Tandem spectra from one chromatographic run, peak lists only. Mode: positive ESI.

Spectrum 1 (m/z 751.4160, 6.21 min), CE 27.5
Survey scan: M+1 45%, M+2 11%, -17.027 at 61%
96.9621	32
96.9651	37
102.0919	54
184.0739	27
368.3519	24
399.1525	24
399.1910	36
441.2372	70
457.1989	27
457.2312	147
458.2036	28
500.2510	96
514.2653	49
532.2416	35
546.2570	31
637.2722	47
638.2812	62
649.3475	247
675.3638	76
676.3693	71
677.2825	31
677.3422	999
677.4028	23
678.3520	83
703.3953	95
718.4176	592
733.4006	34
751.4131	67

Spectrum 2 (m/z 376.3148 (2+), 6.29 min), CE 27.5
62.0609	172
81.0706	105
84.0815	58
95.0862	36
96.9622	29
96.9656	25
102.0920	999
123.1173	504
128.1076	39
135.1172	40
164.9209	71
193.1389	22
222.8797	51
234.1782	46
284.1865	22
302.1968	352
303.2006	29
311.2951	279
312.2984	33
328.3222	23
368.3531	568
369.3564	96
376.3142	273
424.3075	39
441.3333	74
568.4585	174
569.4610	45
690.5669	31

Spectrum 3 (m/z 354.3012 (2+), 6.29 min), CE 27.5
57.0707	37
58.0661	642
59.0500	50
62.0609	131
80.9486	37
81.0707	164
82.9456	32
84.0815	120
87.0446	46
88.0764	81
90.9773	30
95.0861	43
96.9637	113
102.0920	122
103.0760	436
123.1173	592
140.1437	283
212.1649	213
258.1707	999
259.1738	68
311.2951	680
312.2985	73
354.3009	459
368.3531	732
369.3565	88
380.2812	142
397.3071	223
568.4583	98

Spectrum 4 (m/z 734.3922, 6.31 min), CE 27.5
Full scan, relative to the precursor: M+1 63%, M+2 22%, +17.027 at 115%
59.0500	114
60.0236	70
62.9872	76
72.0548	72
80.9486	83
90.9773	75
96.9644	271
100.0387	69
101.0969	78
117.0919	82
133.0863	129
181.1357	69
184.0740	321
212.1972	112
330.0086	81
384.7325	86
513.0933	97
516.2242	127
548.2141	117
588.9969	93
692.3418	146
719.3687	183
734.3929	999

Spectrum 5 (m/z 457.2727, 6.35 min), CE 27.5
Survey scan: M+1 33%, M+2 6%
82.9457	504
96.9621	818
96.9650	770
102.8860	407
107.9675	666
125.0691	413
162.9178	450
164.9207	590
295.0609	439
372.1671	983
457.2783	999

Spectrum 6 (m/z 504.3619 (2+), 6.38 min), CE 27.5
81.0707	133
84.0815	107
96.9620	81
96.9656	78
102.0920	999
123.1174	377
133.0863	73
164.9209	118
184.1700	78
202.1078	331
232.9084	553
283.2634	186
284.1867	128
291.1150	65
300.8959	449
340.3217	776
341.3246	225
347.1776	565
385.2706	72
403.2402	246
407.2351	152
407.3381	71
454.3446	68
463.2984	94
585.3755	244
586.3787	86
823.6017	105
824.6053	59

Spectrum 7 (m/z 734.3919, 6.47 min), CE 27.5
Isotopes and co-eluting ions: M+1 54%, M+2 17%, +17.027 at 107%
80.8757	41
89.0603	46
96.9620	143
96.9654	119
184.0739	157
193.8401	45
206.1224	46
297.3136	47
378.8996	47
457.2097	86
473.2054	72
516.2239	90
548.2148	73
592.4626	62
691.3376	78
692.3465	57
692.6270	63
719.3660	109
734.3913	999

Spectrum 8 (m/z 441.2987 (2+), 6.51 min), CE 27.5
65.9278	35
81.0707	12
83.0862	9
90.9773	13
95.0862	10
96.9633	15
102.0920	23
105.0341	14
123.1171	19
133.0863	6
159.0656	6
171.0057	20
184.1340	6
202.1084	7
216.1239	24
220.9354	10
234.1785	8
284.1870	6
284.6846	11
288.9230	6
315.1572	93
334.7282	27
373.1587	6
380.3895	20
441.2987	999
482.3241	25
501.3564	11
585.3775	6

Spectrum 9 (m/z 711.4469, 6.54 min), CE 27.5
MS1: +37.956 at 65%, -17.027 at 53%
96.9639	46
159.0768	33
203.1070	31
246.1616	21
259.1699	999
260.1732	36
371.1639	23

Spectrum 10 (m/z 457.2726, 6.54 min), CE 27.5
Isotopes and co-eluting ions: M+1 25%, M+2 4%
56.9849	331
57.0707	412
80.9485	715
81.0707	564
82.9457	569
84.0287	388
89.0119	359
90.9774	479
96.9180	351
96.9648	999
107.9673	720
119.0860	442
129.0553	458
133.9551	353
164.9208	694
165.1213	376
215.9095	349
372.1667	693
429.4483	362

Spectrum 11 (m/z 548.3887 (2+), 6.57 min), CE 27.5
89.0604	41
96.9628	27
133.0865	25
216.9236	30
307.1103	44
335.1409	72
363.1728	184
391.2042	999
419.2357	42
423.2299	58
447.2669	931
451.2622	59
503.3299	378
507.3249	88
548.3941	296
563.3893	50

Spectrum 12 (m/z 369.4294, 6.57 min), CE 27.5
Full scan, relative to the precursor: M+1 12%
57.0708	17
80.9486	34
81.0706	10
90.9773	19
91.0549	8
95.0862	11
96.9618	12
96.9652	25
107.9673	21
109.1018	11
123.1172	11
164.9209	126
232.9084	50
233.0370	10
324.3266	17
327.0786	389
328.0814	12
369.4292	999

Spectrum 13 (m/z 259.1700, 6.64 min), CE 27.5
57.0708	87
129.0186	999
129.0550	27
185.0813	34
189.0761	36
203.1071	88
259.1700	194

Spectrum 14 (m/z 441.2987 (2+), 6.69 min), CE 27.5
65.9279	43
71.0863	8
81.0706	8
83.0863	8
90.9773	13
96.9623	10
96.9655	7
102.0919	25
105.0341	7
109.1016	5
119.0859	6
123.1174	20
164.9212	7
171.0055	17
189.0162	7
202.1077	8
216.1236	19
220.9350	9
284.6840	14
315.1573	102
334.7281	24
380.3893	23
441.2985	999
482.3244	20
501.3560	15
585.3718	6
699.4021	6

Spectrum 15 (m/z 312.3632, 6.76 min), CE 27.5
65.9569	62
90.9774	66
96.9647	20
107.9674	82
158.9644	19
164.9206	33
172.2062	33
312.3630	999

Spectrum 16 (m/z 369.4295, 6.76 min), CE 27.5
57.0708	18
69.0707	14
80.9486	39
90.9773	39
95.0862	25
96.9224	12
96.9634	24
107.9673	40
123.1173	13
164.9209	195
232.9083	85
324.3269	26
327.0786	506
328.0822	22
369.4292	999

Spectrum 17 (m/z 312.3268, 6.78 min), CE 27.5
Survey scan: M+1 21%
57.0708	6
90.9773	28
96.9647	9
107.9673	19
158.9645	11
164.9208	7
172.2065	6
312.3268	999

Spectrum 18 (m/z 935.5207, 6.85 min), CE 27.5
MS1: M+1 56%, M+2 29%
96.9625	391
96.9658	173
111.0039	87
177.1870	74
177.1993	78
183.2122	73
228.9580	97
228.9685	109
251.2174	84
331.2490	79
344.7651	78
372.9045	80
406.0711	94
517.3066	88
730.7621	108
935.5196	999

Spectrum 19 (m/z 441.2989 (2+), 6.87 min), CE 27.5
65.9282	60
81.0706	10
83.0862	8
89.0603	10
90.9772	15
95.0862	17
96.9626	13
96.9658	11
102.0919	19
105.0340	17
107.9674	10
123.1173	20
164.9212	10
171.0059	15
202.1078	12
216.1233	33
220.9348	18
284.6839	22
315.1570	80
334.7275	42
380.3892	60
391.7443	13
441.2984	999
482.3254	17
485.2849	11
501.3582	8
585.3752	12
757.4187	9

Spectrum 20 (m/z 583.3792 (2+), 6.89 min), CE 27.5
84.0815	303
90.9772	151
96.9643	235
102.0920	763
113.0967	155
123.1173	647
157.1226	181
158.9645	191
184.1703	233
202.1075	392
216.1237	999
226.9522	402
242.9254	139
243.9425	247
284.6841	273
298.2018	147
325.7231	255
334.7282	378
375.7672	387
385.2707	167
391.7442	147
432.7825	186
476.3169	384
476.8196	148
485.2871	283
583.3718	616
868.5521	226
982.5834	149

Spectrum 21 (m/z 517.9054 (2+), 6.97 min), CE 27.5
81.0706	148
84.0814	95
95.0862	69
96.9640	71
102.0919	999
123.1173	365
127.1122	67
128.1075	48
159.0655	87
184.1698	87
202.1078	290
284.1863	166
306.8516	97
311.2946	198
327.2519	52
328.2572	70
355.2847	77
356.2882	181
367.3091	68
368.3530	956
369.3565	101
385.2704	65
402.2136	59
467.8588	61
517.9033	302
585.3752	305
586.3782	48
851.6369	145

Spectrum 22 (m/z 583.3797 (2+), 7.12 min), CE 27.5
84.0815	238
90.9773	145
96.9644	185
102.0920	613
107.9673	123
123.1172	367
133.0862	115
158.9645	348
159.0658	112
164.9206	220
166.1595	110
184.1703	117
202.1076	274
216.1235	753
226.9520	999
243.9422	436
284.1866	151
284.6842	184
285.1830	127
325.7231	105
334.7280	170
362.8667	148
375.7683	152
476.3176	144
476.8186	142
485.2857	154
499.0798	144
583.3724	138

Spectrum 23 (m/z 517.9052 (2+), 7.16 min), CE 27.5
81.0706	127
84.0815	74
96.9636	133
102.0919	985
123.1173	383
127.1122	115
159.0653	64
202.1079	365
284.1866	152
306.8523	110
311.2949	140
326.2694	77
328.2574	114
355.2841	123
356.2881	272
364.8116	57
367.3086	55
368.3530	999
368.3763	54
369.3557	92
385.2707	55
394.3687	54
402.2133	61
467.8588	74
517.9041	252
585.3757	336
586.3781	55
851.6396	165

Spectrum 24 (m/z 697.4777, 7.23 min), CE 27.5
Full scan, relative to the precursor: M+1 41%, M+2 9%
65.9294	21
65.9313	6
90.9773	5
96.9627	9
357.1483	16
419.2891	30
425.1358	6
441.2376	6
697.4777	999

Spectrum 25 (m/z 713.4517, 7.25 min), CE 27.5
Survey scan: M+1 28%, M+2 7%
89.0604	444
96.9631	909
106.8785	229
145.8299	260
155.9336	297
164.9208	348
167.2186	255
186.0607	317
240.7688	307
255.8222	297
259.1696	400
260.1737	623
265.7237	323
288.9227	676
629.0688	335
686.0914	295
713.4520	999

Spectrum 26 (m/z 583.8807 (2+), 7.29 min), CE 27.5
81.0706	154
84.0816	260
89.0604	147
90.9773	297
96.9640	201
102.0919	852
107.9672	142
123.1173	474
133.0862	194
158.9645	510
164.9209	297
166.1597	167
184.1701	263
202.1079	373
216.1237	856
226.9521	999
243.9422	444
284.1862	192
285.1826	205
325.7228	189
334.7283	176
362.8660	152
375.7671	243
476.3190	280
485.2862	202
499.0784	137
583.8790	277
868.5490	147

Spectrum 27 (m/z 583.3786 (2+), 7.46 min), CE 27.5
81.0706	108
84.0815	128
96.9633	139
102.0919	592
105.0341	147
107.9673	94
123.1172	290
158.9644	220
159.0660	96
184.1703	204
202.1079	264
216.1234	697
226.9521	431
243.9418	210
284.1863	167
284.6845	116
334.7281	145
375.7673	263
391.7446	106
432.7833	128
444.3207	126
468.2394	247
476.3170	274
476.8195	110
485.2875	142
538.3175	999
583.3780	291
598.3731	127

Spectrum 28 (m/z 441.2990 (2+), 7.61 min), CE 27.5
66.3586	48
66.3608	61
66.3656	22
66.3670	26
66.3683	23
71.0864	28
81.0706	27
83.0862	33
90.9773	58
95.0860	25
96.9634	60
102.0919	68
120.9877	22
123.1173	57
164.9209	21
184.1344	22
202.1077	32
216.1236	58
220.9347	51
288.9228	46
315.1573	87
334.7285	63
373.1592	28
380.3891	52
441.2986	999
482.3255	39
485.2887	24
694.9040	22

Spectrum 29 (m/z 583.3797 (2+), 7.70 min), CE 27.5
81.0707	137
84.0815	339
89.0604	115
90.9773	295
96.9640	162
102.0920	739
105.0341	157
107.9674	220
123.1173	498
133.0863	166
158.9644	575
164.9212	256
184.1701	282
202.1079	345
216.1235	943
226.9518	999
243.9421	457
284.1865	230
284.6836	164
285.1818	256
334.7291	181
375.7679	196
433.2841	125
476.3174	145
476.8217	261
485.2871	174
499.0802	145
583.3734	173

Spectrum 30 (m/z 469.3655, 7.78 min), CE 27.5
89.0604	50
96.9639	47
133.0863	32
171.0056	217
180.8948	23
189.0162	518
231.0630	30
329.1729	999
370.1992	21
469.3664	176

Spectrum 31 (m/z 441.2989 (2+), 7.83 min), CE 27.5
66.3589	66
66.3609	34
66.3623	22
71.0865	30
83.0862	44
89.0604	23
90.9773	46
95.0863	18
96.9649	39
102.0919	32
111.0811	18
119.0859	20
123.1172	53
129.0553	23
133.0863	24
184.6667	18
216.1235	42
220.9350	26
220.9800	19
230.2483	404
234.1789	31
284.6834	18
315.1570	73
334.7284	46
373.1222	30
380.3899	36
441.2990	999
534.4814	19

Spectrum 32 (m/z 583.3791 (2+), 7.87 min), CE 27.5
84.0815	285
90.9773	129
96.9644	167
102.0919	878
123.1173	559
158.9646	201
164.9208	128
166.1596	172
184.1702	218
202.1076	362
216.1235	999
226.9519	550
243.9425	162
284.1862	200
284.6841	146
298.2028	143
325.7224	228
334.7281	361
362.8669	129
375.7669	419
432.7840	257
476.3179	369
485.2872	278
499.3003	138
533.3353	131
583.3790	624
585.3745	137
868.5524	257

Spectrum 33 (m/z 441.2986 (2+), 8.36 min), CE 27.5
66.3593	99
67.3898	18
71.0863	22
81.0706	18
83.0863	41
85.1019	26
89.0604	28
90.9773	19
95.0862	31
96.9653	38
101.0604	20
102.0919	65
123.1172	53
127.3303	18
133.0864	21
159.5228	19
164.9210	24
202.1080	35
216.1231	47
220.9348	27
282.7162	19
315.1571	82
334.7000	21
334.7281	22
380.3901	23
381.6462	24
441.2986	999
585.3757	36

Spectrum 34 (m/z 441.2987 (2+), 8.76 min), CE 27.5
66.3552	43
66.3571	127
66.3586	25
81.0707	29
83.0864	44
85.1019	33
89.0604	35
90.9771	43
95.0861	23
96.9646	37
101.0601	28
102.0918	58
107.9672	36
109.1017	33
119.0860	34
120.9874	35
123.1175	53
133.0865	28
216.1233	44
237.4038	21
315.1574	105
334.7278	68
373.1598	27
441.2985	999
573.7687	21
597.3094	20
597.6785	23
632.2781	22

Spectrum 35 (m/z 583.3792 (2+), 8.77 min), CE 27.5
84.0815	331
89.0604	184
90.9774	189
96.9638	212
102.0919	991
107.9674	222
123.1173	469
133.0863	247
158.9644	515
164.9211	189
184.1704	220
202.1081	418
216.1234	999
226.9518	795
243.9418	594
284.1861	159
284.6841	187
285.1828	172
325.7229	188
334.7291	266
362.8660	143
375.7673	291
376.2689	203
476.3180	228
476.8184	167
485.2871	215
499.0803	162
583.3765	203

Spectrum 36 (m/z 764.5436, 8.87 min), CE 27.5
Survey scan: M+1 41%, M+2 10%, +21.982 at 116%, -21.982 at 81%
57.0707	21
65.9767	50
81.0706	21
95.0861	26
176.9928	34
184.0738	214
195.0034	999
570.5483	102
592.5300	29

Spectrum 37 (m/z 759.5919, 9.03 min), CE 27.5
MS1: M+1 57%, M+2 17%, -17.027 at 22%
57.0708	64
60.0814	30
67.0551	30
69.0708	35
71.0863	60
81.0706	41
83.0865	28
85.1019	38
86.0972	47
95.0863	82
96.9627	104
96.9660	54
107.8810	29
109.1017	40
121.1019	30
184.0739	999
185.0772	335
186.0779	164
225.2218	37
226.9510	29
268.1452	29
272.2970	57
346.3339	47
426.6504	31
478.7909	29
560.3860	27
570.5488	659
746.7955	30

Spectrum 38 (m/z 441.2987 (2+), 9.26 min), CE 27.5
66.3536	89
66.3558	44
66.3618	35
66.3632	23
66.3646	26
69.0707	31
83.0863	33
90.9775	43
95.0861	25
96.9622	24
96.9650	50
102.0919	46
105.0342	21
119.0861	38
123.1176	37
129.0552	24
133.0857	25
201.2868	24
216.1237	36
220.9348	48
301.5836	20
315.0589	21
315.1575	127
334.7282	45
416.5072	22
441.2986	999
654.9880	20
774.3536	21

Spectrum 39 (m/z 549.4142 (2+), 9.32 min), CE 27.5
81.0707	49
83.0862	14
85.1018	29
89.0603	35
95.0862	46
96.9619	17
96.9655	23
97.1019	9
109.1017	22
127.1123	52
133.0863	32
135.1173	11
137.1330	10
145.1229	25
155.1434	96
173.1542	40
177.1126	14
215.2014	11
233.2120	11
355.2623	12
355.2849	440
355.3080	11
377.2671	335
383.3165	261
405.2984	164
549.4141	999

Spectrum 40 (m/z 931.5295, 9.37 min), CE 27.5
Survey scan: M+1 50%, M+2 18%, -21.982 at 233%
268.9803	32
286.9909	999
305.0015	60
465.2365	22
485.2051	36
931.5302	183

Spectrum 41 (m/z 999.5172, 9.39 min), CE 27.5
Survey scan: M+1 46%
268.9805	30
286.9910	999
305.0015	53
308.9727	46
465.2356	21
485.2057	24
931.5304	407

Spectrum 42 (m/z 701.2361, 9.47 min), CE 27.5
73.0475	35
86.0972	38
91.0581	111
133.1048	35
167.0558	23
184.0739	999
223.0643	39
285.0107	59
286.0106	29
299.0623	79
300.0632	43
355.0706	91
356.0710	97
359.0287	51
360.0292	41
415.1279	28
416.1287	27

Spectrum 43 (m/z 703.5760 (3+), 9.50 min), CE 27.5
184.0739	999

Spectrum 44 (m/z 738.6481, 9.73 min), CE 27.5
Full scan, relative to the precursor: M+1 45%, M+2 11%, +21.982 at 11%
86.0972	56
184.0738	999

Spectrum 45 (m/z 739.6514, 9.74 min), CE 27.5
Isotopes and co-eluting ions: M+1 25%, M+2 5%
86.0971	57
184.0739	999
185.0772	132

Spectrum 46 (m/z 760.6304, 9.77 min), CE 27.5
86.0972	145
146.9821	72
184.0739	999
185.0773	236
186.0781	91
577.5645	294
701.5569	78

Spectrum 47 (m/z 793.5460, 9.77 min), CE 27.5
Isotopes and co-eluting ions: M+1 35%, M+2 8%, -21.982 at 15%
71.0738	26
74.0540	21
86.0972	332
96.9641	24
125.0003	22
146.9822	229
184.0739	999
185.0773	121
502.5001	24
520.5109	20
542.4926	956
666.4850	525
725.5586	105

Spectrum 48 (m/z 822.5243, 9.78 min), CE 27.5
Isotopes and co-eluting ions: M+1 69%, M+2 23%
71.0738	24
81.0706	31
83.0863	25
86.0971	393
95.0862	42
109.1018	21
146.9821	999
162.9561	57
164.9544	28
184.0739	106
188.0089	21
207.0398	51
439.2220	35
542.4938	31
549.4893	355
571.4711	711
695.4636	309
754.5375	190

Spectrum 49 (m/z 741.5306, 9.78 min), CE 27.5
86.0972	132
146.9821	27
162.9561	119
184.0739	999
185.0773	167
186.0780	33

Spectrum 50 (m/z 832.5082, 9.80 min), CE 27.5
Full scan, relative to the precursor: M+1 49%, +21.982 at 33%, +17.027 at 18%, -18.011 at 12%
86.0972	149
96.9643	30
124.9380	53
142.9485	93
146.9822	232
147.9856	24
184.0739	539
229.9807	24
461.2054	316
465.2367	111
627.5280	22
647.5023	24
648.5062	56
649.5093	225
745.4774	999

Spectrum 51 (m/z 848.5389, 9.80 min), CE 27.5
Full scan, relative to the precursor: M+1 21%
69.0708	22
71.0737	27
81.0705	38
83.0863	29
85.1019	20
86.0972	312
95.0862	36
96.9650	20
97.1019	25
109.1018	33
121.1016	26
135.1174	21
146.9822	999
184.0737	52
207.0396	48
237.2219	26
265.2532	30
439.2243	21
467.2536	24
542.4918	33
549.4866	21
564.2012	45
575.5051	298
577.5222	25
597.4869	753
721.4798	312
761.4487	91
780.5529	216

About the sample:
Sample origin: Homo sapiens
Instrument: Thermo Q Exactive Orbitrap
Clinical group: healthy
Extract: acetonitrile phase (polar lipids)
Material: adipose tissue
Sample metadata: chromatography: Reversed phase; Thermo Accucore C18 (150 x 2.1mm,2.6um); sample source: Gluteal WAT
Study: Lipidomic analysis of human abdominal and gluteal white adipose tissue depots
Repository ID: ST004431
